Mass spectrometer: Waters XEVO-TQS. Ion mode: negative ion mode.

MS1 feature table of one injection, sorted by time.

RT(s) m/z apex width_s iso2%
701 397.042 1.8e6 24 -
704 156.527 2.4e6 50 -
704 220.804 2.4e6 55 -
704 241.162 2.3e6 24 -
704 140.521 1.9e6 24 -
704 116.704 1.9e6 21 -
706 94.616 1.0e7 121 -
706 172.532 6.5e6 98 -
706 119.009 5.7e6 153 -
706 173.236 4.9e6 105 -
706 196.604 4.7e6 26 -
706 284.374 3.3e6 29 -
706 264.657 3.2e6 45 -
706 452.414 3.1e6 69 -
706 452.030 3.0e6 84 -
706 197.244 3.0e6 158 -
706 264.593 2.7e6 69 -
706 421.176 2.7e6 63 -
706 498.887 2.7e6 105 -
706 452.094 2.5e6 53 -
706 453.758 2.5e6 21 -
706 498.503 2.4e6 45 -
706 232.839 2.2e6 50 -
706 204.927 2.0e6 26 -
706 576.084 2.0e6 74 -
709 94.552 8.5e6 134 -
709 119.137 5.9e6 145 -
709 118.625 5.9e6 71 -
709 118.689 4.6e6 100 -
709 118.561 4.4e6 126 -
709 284.246 3.8e6 95 -
709 425.208 2.7e6 55 -
709 198.781 2.2e6 47 -
709 424.888 2.1e6 21 -
709 137.704 1.4e6 18 -
711 119.073 6.3e6 108 -
711 119.201 5.4e6 90 -
711 252.941 3.2e6 53 -
711 420.663 3.0e6 66 -
711 256.398 3.0e6 142 -
711 177.014 2.9e6 58 -
711 325.473 2.5e6 58 -
711 498.631 2.5e6 16 -
711 253.005 1.9e6 24 -
714 197.180 4.4e6 153 -
714 135.975 4.2e6 90 -
714 292.889 3.3e6 55 -
714 420.791 2.9e6 161 -
714 296.922 2.6e6 92 -
714 452.478 2.0e6 21 -
714 576.276 2.0e6 26 -
714 425.400 1.6e6 32 -
717 95.320 4.0e6 87 -
717 157.231 3.2e6 134 -
717 499.015 2.7e6 61 -
717 254.542 2.6e6 58 -
717 116.640 2.3e6 42 -
717 256.590 2.0e6 24 -
717 499.079 1.9e6 24 -
717 480.003 1.8e6 47 -
719 118.881 6.6e6 74 -
719 119.329 4.3e6 18 -
719 324.641 3.2e6 95 -
719 339.173 2.9e6 79 -
719 293.017 2.8e6 47 -
719 253.261 2.0e6 34 -
719 116.769 1.9e6 84 -
722 154.606 5.7e6 71 -
722 324.961 4.4e6 121 -
722 156.527 4.3e6 82 -
722 420.919 3.5e6 163 -
722 136.232 2.2e6 71 -
722 150.445 2.1e6 26 -
722 324.513 1.7e6 29 -
725 172.916 9.4e6 116 -
725 172.980 8.8e6 124 -
725 173.172 6.0e6 116 -
725 154.990 5.3e6 119 -
725 119.265 5.2e6 69 -
725 180.215 3.7e6 98 -
725 265.105 3.5e6 92 -
725 283.990 3.0e6 140 -
725 324.577 2.9e6 37 -
725 479.619 2.6e6 45 -
725 498.567 2.3e6 37 -
725 257.231 2.1e6 18 -
725 452.158 2.1e6 29 -
727 76.945 8.3e6 79 -
727 76.881 7.9e6 45 -
727 173.044 7.4e6 105 -
727 77.137 7.1e6 58 -
727 76.561 6.6e6 40 -
727 118.753 5.4e6 137 -
727 197.052 4.7e6 103 -
727 197.116 4.3e6 103 -
727 76.433 4.1e6 63 -
727 135.719 3.5e6 124 -
727 156.463 3.1e6 29 -
727 180.151 3.1e6 58 -
727 292.825 2.9e6 18 -
727 220.932 2.6e6 58 -
727 452.094 2.2e6 13 -
727 174.645 2.1e6 18 -
727 424.952 2.0e6 18 -
727 425.144 1.8e6 24 -
730 94.424 4.9e6 121 -
730 196.732 4.9e6 98 -
730 196.796 4.7e6 119 -
730 265.169 3.8e6 74 -
730 265.233 3.8e6 105 -
730 339.109 3.2e6 134 -
730 118.497 3.1e6 132 -
730 293.081 3.0e6 66 -
730 421.368 3.0e6 58 -
730 311.326 2.8e6 140 -
730 198.973 2.7e6 76 -
730 498.631 2.4e6 76 -
730 292.697 2.4e6 66 -
730 296.794 1.9e6 34 -
730 176.758 1.8e6 26 -
730 421.816 1.8e6 29 -
733 77.073 7.8e6 98 -
733 196.988 5.2e6 66 -
733 325.153 4.5e6 47 -
733 421.111 3.8e6 137 -
733 135.591 3.4e6 98 -
733 136.168 3.2e6 153 -
733 241.098 2.9e6 66 -
733 253.069 2.8e6 45 -
733 297.242 2.6e6 42 -
733 254.478 1.8e6 24 -
733 198.589 1.4e6 18 -
735 76.753 7.3e6 90 -
735 76.625 6.6e6 100 -
735 118.945 6.5e6 129 -
735 157.039 5.5e6 124 -
735 135.847 4.5e6 45 -
735 325.089 3.9e6 97 -
735 325.345 3.9e6 132 -
735 324.769 3.7e6 116 -
735 311.262 3.5e6 158 -
735 136.104 3.4e6 79 -
735 338.725 3.2e6 58 -
735 293.145 3.1e6 26 -
735 479.683 3.1e6 40 -
735 196.476 2.9e6 84 -
735 499.015 2.1e6 34 -
738 95.256 9.5e6 100 -
738 283.734 3.2e6 121 -
738 421.304 2.9e6 42 -
738 240.970 2.8e6 126 -
738 233.031 2.4e6 34 -
738 174.837 1.8e6 16 -
738 179.639 1.7e6 24 -
740 77.009 8.2e6 71 -
740 154.926 5.0e6 108 -
740 196.860 4.6e6 84 -
740 77.265 4.2e6 69 -
740 310.813 3.4e6 74 -
740 292.953 3.2e6 155 -
740 425.016 2.8e6 113 -
740 196.540 2.8e6 119 -
740 205.055 2.3e6 34 -
740 270.674 2.0e6 24 -
743 95.192 1.0e7 119 -
743 94.488 8.1e6 113 -
743 77.201 7.8e6 42 -
743 172.660 7.5e6 124 -
743 155.054 5.1e6 108 -
743 157.167 4.8e6 137 -
743 325.281 4.7e6 32 -
743 325.409 4.0e6 79 -
743 311.198 3.5e6 103 -
743 265.041 3.4e6 158 -
743 498.759 3.1e6 116 -
743 420.727 3.1e6 150 -
743 339.301 2.9e6 98 -
743 311.454 2.4e6 37 -
743 204.991 2.3e6 29 -
743 297.050 2.2e6 34 -
743 198.781 2.1e6 26 -
743 279.189 1.6e6 26 -
746 76.497 5.3e6 121 -
746 310.941 3.7e6 153 -
746 421.240 3.3e6 21 -
746 324.705 3.0e6 158 -
746 176.630 2.6e6 42 -
746 399.091 2.4e6 32 -
746 175.029 2.0e6 21 -
746 280.981 2.0e6 18 -
746 278.933 1.5e6 13 -
748 76.689 6.7e6 79 -
748 155.246 3.9e6 42 -
748 293.209 3.2e6 76 -
748 498.695 3.1e6 126 -
748 283.798 2.8e6 198 -
748 177.142 2.8e6 61 -
748 284.438 2.6e6 76 -
748 252.877 2.3e6 18 -
748 176.694 2.3e6 47 -
